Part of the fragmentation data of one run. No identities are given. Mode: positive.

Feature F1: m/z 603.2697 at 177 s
599.241 | 2%
570.204 | 3%
512.222 | 2%
501.270 | 3%
463.193 | 2%
447.774 | 2%
433.693 | 3%
433.169 | 7%
428.839 | 3%
417.165 | 4%
416.169 | 24%
415.162 | 100%
395.204 | 2%
365.139 | 3%
349.170 | 2%
337.105 | 6%
307.148 | 3%
291.161 | 3%
291.119 | 4%
281.080 | 3%
265.145 | 3%
265.104 | 3%
263.080 | 39%
261.105 | 2%
247.066 | 3%
246.066 | 3%
245.071 | 47%
227.057 | 24%
211.165 | 3%
209.083 | 4%
209.045 | 5%
207.065 | 3%
181.048 | 3%
176.052 | 2%
155.071 | 2%
151.045 | 4%

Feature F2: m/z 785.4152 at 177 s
785.414 | 100%
783.268 | 1%
782.465 | 5%
782.382 | 1%
781.464 | 6%
764.429 | 3%
643.710 | 1%
622.643 | 1%
603.222 | 1%
601.138 | 1%
600.207 | 1%
599.267 | 1%
599.169 | 1%
575.210 | 1%
498.171 | 1%
488.097 | 1%
473.138 | 1%
460.184 | 1%
453.214 | 1%
443.143 | 1%
405.196 | 1%
402.120 | 1%
381.104 | 1%
346.091 | 1%
325.095 | 1%
321.936 | 1%
305.126 | 1%
245.068 | 1%
212.062 | 1%
210.101 | 1%
196.101 | 1%
178.118 | 1%
175.041 | 1%
141.888 | 1%
90.061 | 2%
89.062 | 2%

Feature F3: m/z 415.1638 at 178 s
415.166 | 100%
413.213 | 24%
407.755 | 11%
405.230 | 10%
400.253 | 16%
399.243 | 54%
398.207 | 9%
396.198 | 10%
388.220 | 13%
377.748 | 12%
374.046 | 12%
328.214 | 11%
321.670 | 11%
309.690 | 9%
305.122 | 9%
289.133 | 10%
288.121 | 77%
281.100 | 10%
265.141 | 10%
263.079 | 98%
258.157 | 10%
245.073 | 34%
233.156 | 9%
233.091 | 11%
233.065 | 17%
227.057 | 48%
214.135 | 9%
196.099 | 18%
180.104 | 10%
177.111 | 28%
171.028 | 11%
133.083 | 41%
126.093 | 14%
125.058 | 9%
119.082 | 12%
89.061 | 40%

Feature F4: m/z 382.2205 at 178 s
380.664 | 11%
380.251 | 11%
380.220 | 13%
380.179 | 16%
373.212 | 26%
371.236 | 16%
365.102 | 18%
363.168 | 11%
351.202 | 10%
347.180 | 14%
327.201 | 10%
305.164 | 10%
303.124 | 14%
271.156 | 12%
269.104 | 10%
255.958 | 10%
241.140 | 11%
219.119 | 12%
211.090 | 20%
197.109 | 21%
188.103 | 30%
177.116 | 32%
175.093 | 18%
166.090 | 14%
155.054 | 11%
144.080 | 56%
143.093 | 10%
133.084 | 37%
129.056 | 14%
122.063 | 10%
110.072 | 10%
99.042 | 17%
90.065 | 15%
89.060 | 100%
87.043 | 16%

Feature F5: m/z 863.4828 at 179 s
863.483 | 100%
861.534 | 1%
861.458 | 1%
860.531 | 2%
859.534 | 3%
859.365 | 1%
855.970 | 1%
842.508 | 1%
309.175 | 1%
259.121 | 1%
177.112 | 1%
134.089 | 1%
133.085 | 2%
89.059 | 2%

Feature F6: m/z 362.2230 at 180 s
345.183 | 8%
304.123 | 4%
292.174 | 5%
265.161 | 6%
256.064 | 5%
249.104 | 4%
245.076 | 4%
243.217 | 5%
239.154 | 6%
224.130 | 7%
208.092 | 5%
199.125 | 5%
189.116 | 5%
188.072 | 5%
185.111 | 5%
181.063 | 5%
178.105 | 6%
177.111 | 41%
175.094 | 7%
171.081 | 6%
165.100 | 6%
163.074 | 48%
155.101 | 12%
152.069 | 5%
146.095 | 10%
133.086 | 58%
131.073 | 7%
124.081 | 16%
123.081 | 6%
120.079 | 4%
119.092 | 7%
107.048 | 7%
105.032 | 14%
102.066 | 7%
99.047 | 4%
89.060 | 100%

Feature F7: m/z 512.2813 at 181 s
512.284 | 25%
509.288 | 12%
502.795 | 8%
501.804 | 19%
501.285 | 16%
490.770 | 10%
479.786 | 9%
462.749 | 8%
435.223 | 9%
411.227 | 9%
371.170 | 9%
349.180 | 19%
338.188 | 8%
331.176 | 11%
305.163 | 13%
288.154 | 7%
287.152 | 8%
283.160 | 8%
261.128 | 11%
261.108 | 9%
250.147 | 10%
243.123 | 18%
233.073 | 7%
215.131 | 9%
199.096 | 8%
177.113 | 15%
175.091 | 12%
173.079 | 15%
151.096 | 10%
137.060 | 10%
133.085 | 64%
127.042 | 7%
99.047 | 8%
90.065 | 9%
89.060 | 100%
87.046 | 24%

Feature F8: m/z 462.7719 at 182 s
455.266 | 15%
454.760 | 37%
454.259 | 100%
454.204 | 5%
452.280 | 6%
451.783 | 10%
449.232 | 13%
443.772 | 22%
443.269 | 41%
440.226 | 5%
437.236 | 13%
432.244 | 7%
405.215 | 6%
393.210 | 17%
361.181 | 7%
349.182 | 9%
305.156 | 9%
291.160 | 9%
283.173 | 5%
269.148 | 9%
261.129 | 6%
247.136 | 11%
239.145 | 6%
236.145 | 6%
225.123 | 7%
221.137 | 6%
217.108 | 9%
195.117 | 5%
188.101 | 5%
178.115 | 5%
177.112 | 36%
144.077 | 6%
133.086 | 76%
131.069 | 6%
101.059 | 10%
89.060 | 88%

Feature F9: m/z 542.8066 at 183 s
535.806 | 11%
535.300 | 31%
534.795 | 49%
534.292 | 100%
531.814 | 18%
524.295 | 9%
523.802 | 22%
523.304 | 33%
513.796 | 7%
512.779 | 7%
512.278 | 14%
481.763 | 7%
459.252 | 6%
438.251 | 7%
437.237 | 14%
394.214 | 7%
393.209 | 14%
349.181 | 28%
337.099 | 22%
327.161 | 11%
305.157 | 14%
287.148 | 7%
261.134 | 7%
252.131 | 7%
243.123 | 8%
239.149 | 7%
217.104 | 7%
199.092 | 9%
177.111 | 28%
173.079 | 10%
157.087 | 8%
134.088 | 12%
133.085 | 85%
131.072 | 9%
89.059 | 92%
87.044 | 24%

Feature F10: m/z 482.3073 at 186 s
480.250 | 8%
477.275 | 18%
476.771 | 25%
476.275 | 85%
474.295 | 16%
473.795 | 47%
466.285 | 12%
465.784 | 37%
465.282 | 56%
462.233 | 8%
459.279 | 9%
449.239 | 14%
437.239 | 22%
393.210 | 18%
371.225 | 8%
361.183 | 9%
349.181 | 11%
327.205 | 8%
305.154 | 8%
302.176 | 7%
291.161 | 11%
283.174 | 11%
269.152 | 11%
251.079 | 9%
232.130 | 10%
221.141 | 9%
216.114 | 8%
189.047 | 7%
177.112 | 36%
161.097 | 7%
134.089 | 9%
133.086 | 100%
101.067 | 10%
90.062 | 8%
89.060 | 99%
87.046 | 11%

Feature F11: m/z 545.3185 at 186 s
543.315 | 3%
543.266 | 4%
542.778 | 5%
542.282 | 11%
535.800 | 3%
535.303 | 3%
534.797 | 3%
534.297 | 6%
440.121 | 4%
371.233 | 4%
344.108 | 3%
343.110 | 7%
338.109 | 12%
337.105 | 100%
331.177 | 5%
327.199 | 4%
325.094 | 3%
283.175 | 6%
272.156 | 4%
250.142 | 3%
243.123 | 5%
239.150 | 7%
233.078 | 11%
199.100 | 3%
199.061 | 10%
195.121 | 4%
185.080 | 13%
182.052 | 8%
181.050 | 59%
177.113 | 14%
133.086 | 36%
125.061 | 4%
111.044 | 3%
90.063 | 3%
89.060 | 41%
87.042 | 6%

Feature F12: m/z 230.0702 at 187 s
230.070 | 100%
226.063 | 2%
225.066 | 6%
224.037 | 2%
215.023 | 32%
212.099 | 10%
211.097 | 4%
207.054 | 16%
198.021 | 2%
197.010 | 20%
181.037 | 8%
180.008 | 2%
179.001 | 10%
163.027 | 9%
160.992 | 7%
151.066 | 2%
150.063 | 24%
149.060 | 32%
149.021 | 2%
145.016 | 3%
137.011 | 2%
106.037 | 12%
105.033 | 77%
95.048 | 7%
77.038 | 6%

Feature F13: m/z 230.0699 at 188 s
230.070 | 100%
225.060 | 4%
224.042 | 2%
216.024 | 2%
215.022 | 28%
213.108 | 6%
212.099 | 6%
207.052 | 4%
206.165 | 2%
206.063 | 3%
197.253 | 2%
197.012 | 22%
194.020 | 2%
190.098 | 2%
181.043 | 5%
181.018 | 7%
179.003 | 6%
168.904 | 3%
167.022 | 2%
163.030 | 4%
160.990 | 4%
160.966 | 2%
151.065 | 3%
150.062 | 28%
149.059 | 17%
145.016 | 2%
131.053 | 2%
117.003 | 4%
109.065 | 2%
107.041 | 2%
106.038 | 9%
105.033 | 41%
98.979 | 2%
95.044 | 2%
89.062 | 2%

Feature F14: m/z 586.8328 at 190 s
584.857 | 6%
580.329 | 7%
579.829 | 16%
579.327 | 38%
578.823 | 52%
578.323 | 100%
577.359 | 8%
576.852 | 12%
576.343 | 16%
575.847 | 21%
568.338 | 12%
567.835 | 18%
567.330 | 30%
481.260 | 13%
437.236 | 13%
393.209 | 22%
349.186 | 11%
331.170 | 6%
305.159 | 17%
287.147 | 11%
283.176 | 13%
261.128 | 12%
243.125 | 6%
239.146 | 8%
217.105 | 8%
199.096 | 10%
195.125 | 10%
178.112 | 6%
177.112 | 26%
166.092 | 6%
155.071 | 9%
133.085 | 71%
111.045 | 6%
95.048 | 9%
89.059 | 77%
87.045 | 11%

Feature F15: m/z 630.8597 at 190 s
628.366 | 12%
627.332 | 13%
623.865 | 8%
623.361 | 12%
622.847 | 66%
622.351 | 100%
621.381 | 8%
620.837 | 10%
620.384 | 15%
619.869 | 44%
612.362 | 10%
611.860 | 24%
611.353 | 12%
574.654 | 8%
525.211 | 8%
502.253 | 10%
481.257 | 17%
437.235 | 22%
393.209 | 20%
365.152 | 9%
349.176 | 9%
343.164 | 31%
305.153 | 12%
289.132 | 8%
287.159 | 9%
233.071 | 16%
221.138 | 8%
217.109 | 16%
207.064 | 10%
205.102 | 8%
189.047 | 10%
177.113 | 26%
134.088 | 15%
133.087 | 44%
89.059 | 55%
87.044 | 9%

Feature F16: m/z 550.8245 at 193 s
549.251 | 11%
549.144 | 12%
543.817 | 13%
543.306 | 38%
542.817 | 97%
542.314 | 100%
540.839 | 12%
540.327 | 11%
539.831 | 18%
531.826 | 43%
531.327 | 26%
525.289 | 17%
491.245 | 11%
481.261 | 26%
437.235 | 17%
415.184 | 13%
383.184 | 12%
379.210 | 15%
375.193 | 11%
368.141 | 12%
349.179 | 24%
338.107 | 58%
337.102 | 97%
265.162 | 12%
261.132 | 13%
243.125 | 12%
239.161 | 12%
236.147 | 12%
233.073 | 11%
221.141 | 22%
178.115 | 12%
177.111 | 15%
133.084 | 59%
89.059 | 60%

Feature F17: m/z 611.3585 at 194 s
609.316 | 17%
608.826 | 22%
608.321 | 36%
601.349 | 10%
600.844 | 28%
600.336 | 29%
589.337 | 7%
487.271 | 8%
486.263 | 22%
470.270 | 15%
437.240 | 18%
426.244 | 10%
415.257 | 12%
393.209 | 8%
366.140 | 7%
349.189 | 7%
345.180 | 35%
344.173 | 10%
343.158 | 12%
331.174 | 17%
327.206 | 13%
316.180 | 8%
305.159 | 8%
294.164 | 9%
287.149 | 11%
285.156 | 7%
283.174 | 14%
243.123 | 9%
239.149 | 10%
221.138 | 13%
195.122 | 20%
177.112 | 37%
166.087 | 9%
133.085 | 88%
132.075 | 7%
89.059 | 100%

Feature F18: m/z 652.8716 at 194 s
650.393 | 6%
645.868 | 4%
645.360 | 13%
644.866 | 25%
644.366 | 35%
642.885 | 6%
642.393 | 13%
641.884 | 15%
633.869 | 4%
633.368 | 18%
622.349 | 5%
481.269 | 4%
459.274 | 4%
437.230 | 5%
393.209 | 5%
375.199 | 4%
371.237 | 3%
349.184 | 5%
338.110 | 21%
337.104 | 100%
335.183 | 4%
305.156 | 8%
287.148 | 4%
265.161 | 4%
261.126 | 4%
221.138 | 4%
217.101 | 4%
199.096 | 4%
177.112 | 19%
155.070 | 4%
133.085 | 31%
131.070 | 4%
111.043 | 6%
95.048 | 4%
89.059 | 29%
87.043 | 8%

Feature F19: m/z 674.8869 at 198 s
674.882 | 92%
672.912 | 9%
672.409 | 24%
668.378 | 6%
667.886 | 8%
667.378 | 28%
666.880 | 49%
666.376 | 100%
665.406 | 6%
664.909 | 21%
664.398 | 22%
663.896 | 45%
656.395 | 6%
655.883 | 14%
655.383 | 18%
526.292 | 6%
525.289 | 6%
481.256 | 12%
437.243 | 10%
393.209 | 9%
371.231 | 5%
365.137 | 23%
349.186 | 6%
337.105 | 18%
331.179 | 7%
327.200 | 6%
309.188 | 7%
287.146 | 10%
283.176 | 6%
239.149 | 6%
233.071 | 8%
221.141 | 5%
177.113 | 28%
133.086 | 47%
89.059 | 38%
87.045 | 16%

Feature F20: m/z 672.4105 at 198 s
672.415 | 32%
670.398 | 17%
667.874 | 13%
667.376 | 32%
666.882 | 37%
666.375 | 100%
666.309 | 9%
664.907 | 23%
664.404 | 31%
663.897 | 44%
656.400 | 8%
655.388 | 18%
569.306 | 12%
525.288 | 16%
482.263 | 13%
481.262 | 29%
437.238 | 25%
393.206 | 19%
377.137 | 18%
349.184 | 11%
343.144 | 9%
335.186 | 9%
321.171 | 11%
305.155 | 14%
261.130 | 8%
251.080 | 9%
239.150 | 14%
233.070 | 13%
221.142 | 12%
217.112 | 9%
188.108 | 8%
177.110 | 26%
147.047 | 8%
133.084 | 78%
89.059 | 47%
87.043 | 17%

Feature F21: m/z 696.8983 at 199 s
694.921 | 17%
694.421 | 32%
689.893 | 11%
689.396 | 34%
689.305 | 9%
688.894 | 69%
688.389 | 90%
686.413 | 38%
685.908 | 55%
678.412 | 9%
677.903 | 13%
677.396 | 14%
525.286 | 20%
481.262 | 28%
437.237 | 23%
393.209 | 19%
375.189 | 39%
351.220 | 12%
349.185 | 16%
327.204 | 12%
321.184 | 12%
305.157 | 13%
287.153 | 12%
283.175 | 14%
265.164 | 9%
261.135 | 14%
243.122 | 11%
221.138 | 17%
217.104 | 10%
177.111 | 26%
155.067 | 13%
137.059 | 9%
134.087 | 16%
133.086 | 100%
131.071 | 12%
89.059 | 57%

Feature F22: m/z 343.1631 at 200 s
343.165 | 100%
341.187 | 6%
341.141 | 4%
327.159 | 4%
326.236 | 3%
311.111 | 3%
310.183 | 4%
307.097 | 4%
291.197 | 6%
291.163 | 5%
289.180 | 5%
277.133 | 5%
271.169 | 8%
259.166 | 4%
243.183 | 4%
234.102 | 3%
233.186 | 3%
230.090 | 4%
204.145 | 4%
199.095 | 5%
194.100 | 3%
181.060 | 12%
171.120 | 4%
166.086 | 3%
164.080 | 12%
163.075 | 100%
159.129 | 3%
158.158 | 7%
155.110 | 3%
134.090 | 3%
133.067 | 5%
129.072 | 3%
125.087 | 3%
109.101 | 4%
105.033 | 30%
77.045 | 4%

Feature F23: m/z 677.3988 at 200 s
675.891 | 16%
675.389 | 15%
674.871 | 31%
674.407 | 6%
674.352 | 22%
667.372 | 11%
666.876 | 15%
666.824 | 7%
666.374 | 25%
481.264 | 12%
463.258 | 7%
437.233 | 7%
393.204 | 12%
377.139 | 5%
375.185 | 6%
366.137 | 7%
365.178 | 6%
365.135 | 100%
337.106 | 52%
335.181 | 10%
322.178 | 6%
321.189 | 10%
305.156 | 5%
283.147 | 8%
283.067 | 5%
272.159 | 5%
239.149 | 6%
221.142 | 7%
181.051 | 6%
177.113 | 37%
163.078 | 10%
134.088 | 10%
133.085 | 48%
111.046 | 5%
89.060 | 40%
87.043 | 9%

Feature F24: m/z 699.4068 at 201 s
697.902 | 15%
697.397 | 40%
697.324 | 10%
696.894 | 54%
696.371 | 62%
689.887 | 10%
689.393 | 24%
688.890 | 35%
688.392 | 56%
686.927 | 7%
525.295 | 12%
503.273 | 9%
482.274 | 8%
481.263 | 11%
463.259 | 10%
437.234 | 10%
415.250 | 9%
394.237 | 11%
375.194 | 17%
371.225 | 22%
339.140 | 11%
332.185 | 8%
331.181 | 13%
327.197 | 18%
313.105 | 10%
287.151 | 26%
283.170 | 11%
239.146 | 12%
195.122 | 10%
178.115 | 8%
177.114 | 38%
137.064 | 13%
134.090 | 8%
133.086 | 100%
89.060 | 52%
87.043 | 19%

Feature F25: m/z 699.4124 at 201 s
697.399 | 32%
696.877 | 43%
696.404 | 12%
696.360 | 16%
689.889 | 8%
688.879 | 31%
688.382 | 55%
687.369 | 10%
525.298 | 10%
503.293 | 9%
481.262 | 17%
455.249 | 8%
437.241 | 13%
419.244 | 9%
415.256 | 9%
393.216 | 12%
375.195 | 20%
360.705 | 10%
356.200 | 10%
331.171 | 9%
321.120 | 14%
309.188 | 13%
305.158 | 14%
283.175 | 16%
265.157 | 14%
251.087 | 8%
240.158 | 11%
239.149 | 8%
195.126 | 12%
177.112 | 34%
175.094 | 10%
137.064 | 11%
134.089 | 12%
133.085 | 100%
107.072 | 10%
89.060 | 53%

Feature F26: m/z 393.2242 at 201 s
393.224 | 100%
391.195 | 2%
385.678 | 2%
377.168 | 2%
375.210 | 4%
360.272 | 2%
359.273 | 3%
337.116 | 2%
307.928 | 2%
295.180 | 2%
293.130 | 2%
282.847 | 2%
277.095 | 4%
271.173 | 4%
271.108 | 3%
233.159 | 4%
225.162 | 3%
215.116 | 2%
207.085 | 2%
201.090 | 13%
193.984 | 3%
193.123 | 2%
184.056 | 2%
183.098 | 2%
182.116 | 2%
162.096 | 2%
147.123 | 3%
147.082 | 5%
140.025 | 3%
134.100 | 3%
133.072 | 4%
130.065 | 3%
123.077 | 3%
121.100 | 2%
109.103 | 2%
79.056 | 3%

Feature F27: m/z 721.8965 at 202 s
721.890 | 100%
720.396 | 18%
719.913 | 17%
719.394 | 33%
718.897 | 54%
718.378 | 19%
711.920 | 8%
711.406 | 8%
710.901 | 38%
710.401 | 40%
699.926 | 8%
569.317 | 16%
525.294 | 14%
482.257 | 10%
481.258 | 16%
437.243 | 17%
433.221 | 8%
393.204 | 16%
375.194 | 8%
373.185 | 7%
365.194 | 13%
349.688 | 7%
321.187 | 10%
306.157 | 9%
277.099 | 9%
221.142 | 9%
217.110 | 9%
189.044 | 8%
182.089 | 8%
177.111 | 24%
155.069 | 10%
134.093 | 7%
133.085 | 68%
90.063 | 9%
89.060 | 59%
87.043 | 8%

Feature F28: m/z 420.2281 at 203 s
420.230 | 80%
297.151 | 3%
296.145 | 18%
295.144 | 100%
294.137 | 4%
236.130 | 9%
235.124 | 8%
222.110 | 3%
221.106 | 6%
220.100 | 4%
130.064 | 2%
126.092 | 7%
83.086 | 6%

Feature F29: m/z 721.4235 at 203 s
719.905 | 32%
719.423 | 30%
719.375 | 22%
718.892 | 47%
718.390 | 32%
711.414 | 25%
710.921 | 14%
710.409 | 41%
569.299 | 29%
547.331 | 20%
525.295 | 13%
496.226 | 15%
481.259 | 17%
480.259 | 12%
472.205 | 14%
437.241 | 17%
425.150 | 14%
419.220 | 13%
415.256 | 18%
407.162 | 17%
394.225 | 12%
383.171 | 13%
360.211 | 13%
335.173 | 12%
327.200 | 18%
309.136 | 12%
307.090 | 13%
239.148 | 33%
233.068 | 16%
221.139 | 16%
183.112 | 12%
177.115 | 39%
159.101 | 14%
133.086 | 100%
126.093 | 16%
89.059 | 42%

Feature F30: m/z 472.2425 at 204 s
472.246 | 80%
470.323 | 7%
470.275 | 9%
469.284 | 3%
469.245 | 5%
464.777 | 4%
455.250 | 7%
403.038 | 3%
393.230 | 3%
382.207 | 3%
348.160 | 15%
347.163 | 46%
345.202 | 4%
340.059 | 4%
305.193 | 7%
304.172 | 8%
303.167 | 33%
303.130 | 4%
291.163 | 3%
272.120 | 3%
266.119 | 5%
254.072 | 3%
249.143 | 4%
203.149 | 4%
181.105 | 7%
180.102 | 100%
177.112 | 5%
168.066 | 5%
164.070 | 4%
148.075 | 4%
138.092 | 6%
133.095 | 4%
126.091 | 5%
120.080 | 4%
116.069 | 3%
110.065 | 3%

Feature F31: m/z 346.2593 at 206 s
346.261 | 100%
344.309 | 5%
329.243 | 4%
327.187 | 5%
307.208 | 4%
301.119 | 4%
296.149 | 3%
293.209 | 4%
289.150 | 3%
267.159 | 4%
257.133 | 6%
255.051 | 3%
250.114 | 5%
239.189 | 3%
232.157 | 7%
229.160 | 3%
215.020 | 5%
214.148 | 9%
211.131 | 9%
209.116 | 3%
183.144 | 4%
175.148 | 4%
173.117 | 8%
165.075 | 4%
163.111 | 4%
163.074 | 11%
160.135 | 10%
151.044 | 3%
140.145 | 5%
138.130 | 4%
137.099 | 4%
126.091 | 3%
123.042 | 3%
107.081 | 3%
105.032 | 4%
104.044 | 3%

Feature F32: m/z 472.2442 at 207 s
472.244 | 43%
470.290 | 6%
470.222 | 6%
469.209 | 2%
446.730 | 2%
445.770 | 3%
441.248 | 2%
383.129 | 2%
369.359 | 2%
348.159 | 6%
347.160 | 53%
345.145 | 6%
342.160 | 3%
304.179 | 5%
303.169 | 26%
293.182 | 2%
290.170 | 2%
281.125 | 3%
267.066 | 2%
261.100 | 4%
233.080 | 2%
232.095 | 2%
213.080 | 3%
181.103 | 13%
180.101 | 100%
179.093 | 3%
172.071 | 3%
171.115 | 3%
168.068 | 6%
143.090 | 3%
127.097 | 2%
124.076 | 5%

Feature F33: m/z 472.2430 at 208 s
472.244 | 50%
470.304 | 7%
470.221 | 5%
470.182 | 3%
469.252 | 3%
438.694 | 3%
401.130 | 4%
368.089 | 3%
367.172 | 4%
351.112 | 3%
348.173 | 4%
348.145 | 3%
347.160 | 27%
347.033 | 3%
346.148 | 10%
345.148 | 14%
326.655 | 4%
326.134 | 4%
304.174 | 8%
304.126 | 3%
303.167 | 27%
297.152 | 4%
293.187 | 6%
263.129 | 4%
234.059 | 3%
233.160 | 3%
198.049 | 3%
189.130 | 3%
181.107 | 13%
180.102 | 100%
168.065 | 6%
162.093 | 3%
141.052 | 4%
139.044 | 3%
137.096 | 6%
120.080 | 3%

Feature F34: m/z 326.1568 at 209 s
326.158 | 100%
324.123 | 6%
323.202 | 6%
318.154 | 6%
317.850 | 8%
317.663 | 6%
317.148 | 11%
309.163 | 6%
296.126 | 5%
293.037 | 6%
291.198 | 7%
287.113 | 6%
286.088 | 8%
284.081 | 9%
282.148 | 7%
277.094 | 6%
272.080 | 9%
253.152 | 6%
250.077 | 6%
225.106 | 6%
221.114 | 6%
213.125 | 8%
203.077 | 8%
200.053 | 9%
191.146 | 6%
188.037 | 7%
171.068 | 8%
169.993 | 6%
161.094 | 10%
145.088 | 7%
126.092 | 20%
126.074 | 5%
109.063 | 6%
83.090 | 8%
81.069 | 6%

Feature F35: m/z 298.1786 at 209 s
298.179 | 53%
286.163 | 4%
285.158 | 13%
281.148 | 3%
274.154 | 2%
273.149 | 4%
272.148 | 6%
271.149 | 3%
270.133 | 8%
269.128 | 3%
268.169 | 3%
257.128 | 3%
226.136 | 2%
225.137 | 13%
224.130 | 2%
213.140 | 4%
212.127 | 10%
211.121 | 10%
209.125 | 3%
198.116 | 7%
197.106 | 5%
180.103 | 5%
178.088 | 3%
167.098 | 3%
166.087 | 13%
164.077 | 3%
160.080 | 3%
152.070 | 3%
127.093 | 7%
126.091 | 100%
124.078 | 5%
121.088 | 3%
120.082 | 3%
107.049 | 4%
84.089 | 4%
83.086 | 36%

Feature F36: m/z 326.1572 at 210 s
326.158 | 100%
309.173 | 11%
293.173 | 14%
291.200 | 15%
285.039 | 7%
281.927 | 14%
281.131 | 10%
279.970 | 12%
272.138 | 12%
268.086 | 13%
267.033 | 9%
240.111 | 11%
229.160 | 7%
227.116 | 8%
224.067 | 9%
217.051 | 11%
215.035 | 10%
212.091 | 8%
208.103 | 11%
207.133 | 8%
203.126 | 8%
192.081 | 11%
183.110 | 11%
166.091 | 9%
160.116 | 7%
158.109 | 8%
143.070 | 9%
131.068 | 8%
130.066 | 8%
127.098 | 8%
126.090 | 28%
124.077 | 9%
123.045 | 9%
101.062 | 10%
97.063 | 8%
84.081 | 18%

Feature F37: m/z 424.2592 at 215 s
424.259 | 100%
422.265 | 1%
422.182 | 2%
422.152 | 1%
401.211 | 1%
383.178 | 1%
353.210 | 1%
346.164 | 1%
307.160 | 1%
305.179 | 1%
300.176 | 5%
299.176 | 30%
298.163 | 3%
290.062 | 1%
286.137 | 1%
282.154 | 1%
281.143 | 3%
271.094 | 2%
256.139 | 1%
247.086 | 2%
239.153 | 3%
233.162 | 2%
224.129 | 2%
222.128 | 2%
221.109 | 1%
218.118 | 8%
217.116 | 1%
192.104 | 2%
183.092 | 1%
181.086 | 1%
172.118 | 1%
159.119 | 1%
136.897 | 1%
133.069 | 1%
132.081 | 8%
106.064 | 3%

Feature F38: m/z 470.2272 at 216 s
470.228 | 32%
468.343 | 4%
468.303 | 7%
468.216 | 7%
467.268 | 5%
411.257 | 3%
387.197 | 4%
387.050 | 3%
347.151 | 8%
346.142 | 15%
345.144 | 100%
329.128 | 4%
265.133 | 5%
265.105 | 3%
263.127 | 5%
261.170 | 3%
257.932 | 4%
239.115 | 7%
233.084 | 3%
231.148 | 3%
224.110 | 4%
213.102 | 5%
210.117 | 3%
197.114 | 3%
180.101 | 5%
180.072 | 7%
177.118 | 3%
175.112 | 3%
169.073 | 4%
166.049 | 5%
163.153 | 3%
163.039 | 4%
147.119 | 4%
146.054 | 3%
137.072 | 3%
133.058 | 3%

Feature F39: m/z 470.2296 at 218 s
470.229 | 42%
468.303 | 4%
468.248 | 3%
467.264 | 6%
451.278 | 3%
449.245 | 2%
427.290 | 2%
425.215 | 3%
418.715 | 2%
347.151 | 4%
346.149 | 21%
346.088 | 2%
345.145 | 100%
345.085 | 3%
327.125 | 2%
317.148 | 7%
285.163 | 4%
284.130 | 4%
273.162 | 3%
267.114 | 4%
266.116 | 2%
225.101 | 3%
220.096 | 2%
213.102 | 4%
180.101 | 6%
141.066 | 2%

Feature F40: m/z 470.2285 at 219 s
470.227 | 52%
468.303 | 3%
467.266 | 4%
346.143 | 20%
345.143 | 100%
317.136 | 2%
309.120 | 3%
299.139 | 3%
267.108 | 3%
226.111 | 3%
213.106 | 3%
212.095 | 4%
180.103 | 7%
162.089 | 2%

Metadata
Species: Homo sapiens
Mass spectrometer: maXis
Material: feces
Dataset: Danone fermentation study
